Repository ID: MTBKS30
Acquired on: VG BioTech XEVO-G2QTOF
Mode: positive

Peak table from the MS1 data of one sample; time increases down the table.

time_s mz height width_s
564 156.993 2.0e2 2
564 329.244 1.3e2 1
564 132.531 1.3e2 9
564 141.988 2.1e2 2
565 101.071 1.4e2 1
565 190.959 2.4e2 4
565 158.986 1.8e2 1
565 223.991 1.7e2 1
565 110.022 1.3e2 2
565 99.511 1.8e2 1
566 281.246 2.8e2 5
566 186.951 1.4e2 1
566 284.333 1.3e2 4
566 149.934 1.4e2 3
567 153.130 1.7e2 1
567 286.908 1.5e2 4
567 280.237 1.2e2 1
567 130.009 1.3e2 3
567 326.379 1.9e2 3
567 223.988 2.2e2 3
567 188.958 2.1e2 2
569 110.019 2.8e2 3
569 99.514 1.5e2 3
569 147.931 2.8e2 3
569 85.079 1.2e2 2
569 129.512 1.1e2 3
570 190.954 2.2e2 3
570 114.017 1.7e2 5
570 279.231 2.3e2 3
570 171.148 1.9e2 1
570 131.533 3.1e2 4
570 91.503 3.1e2 6
570 256.916 2.2e2 5
570 284.912 2.2e2 8
570 129.515 1.4e2 1
570 141.958 1.1e2 4
570 140.999 1.8e2 5
571 90.513 1.1e2 2
571 131.537 1.3e2 1
571 163.038 2.6e2 3
571 147.926 1.1e2 3
571 143.959 1.9e2 5
572 223.987 1.9e2 2
572 188.959 1.7e2 2
572 158.006 1.4e2 2
572 195.995 1.3e2 4
572 281.253 2.4e2 2
573 106.086 1.3e2 2
573 110.021 1.9e2 3
573 91.500 1.4e2 2
573 85.076 1.6e2 3
573 115.962 1.2e2 2
574 283.257 1.6e2 2
574 130.964 1.3e2 2
574 156.992 2.2e2 4
574 178.988 1.8e2 1
574 131.533 2.8e2 4
574 156.988 1.6e2 2
574 142.992 1.5e2 4
574 129.513 1.3e2 6
574 130.052 1.1e2 3
575 113.017 3.5e2 6
575 112.519 3.3e2 5
575 153.126 1.7e2 3
575 221.969 1.6e2 6
575 106.084 1.2e2 1
575 182.958 1.5e2 2
575 279.231 3.0e2 4
576 120.528 1.3e2 2
576 178.992 1.1e2 1
576 255.233 3.5e2 9
576 190.959 2.8e2 5
576 131.535 1.9e2 2
576 101.071 1.9e2 2
576 171.146 1.6e2 2
576 140.991 1.2e2 3
576 297.245 1.8e2 2
576 154.968 1.6e2 2
576 141.988 1.4e2 1
576 85.075 1.2e2 1
576 329.249 1.1e2 4
577 182.963 2.3e2 2
577 355.420 1.4e2 6
577 147.933 2.0e2 2
577 140.999 1.6e2 4
577 147.929 2.1e2 4
577 284.913 1.5e2 1
577 102.130 1.1e2 3
578 221.974 2.5e2 4
578 283.260 1.4e2 5
579 102.128 1.4e2 2
579 131.532 2.0e2 4
580 140.995 3.3e2 5
580 149.931 2.7e2 6
580 223.987 2.6e2 8
580 171.151 1.8e2 3
580 142.987 1.5e2 3
580 110.523 1.1e2 3
580 281.248 2.5e2 2
580 284.913 1.4e2 1
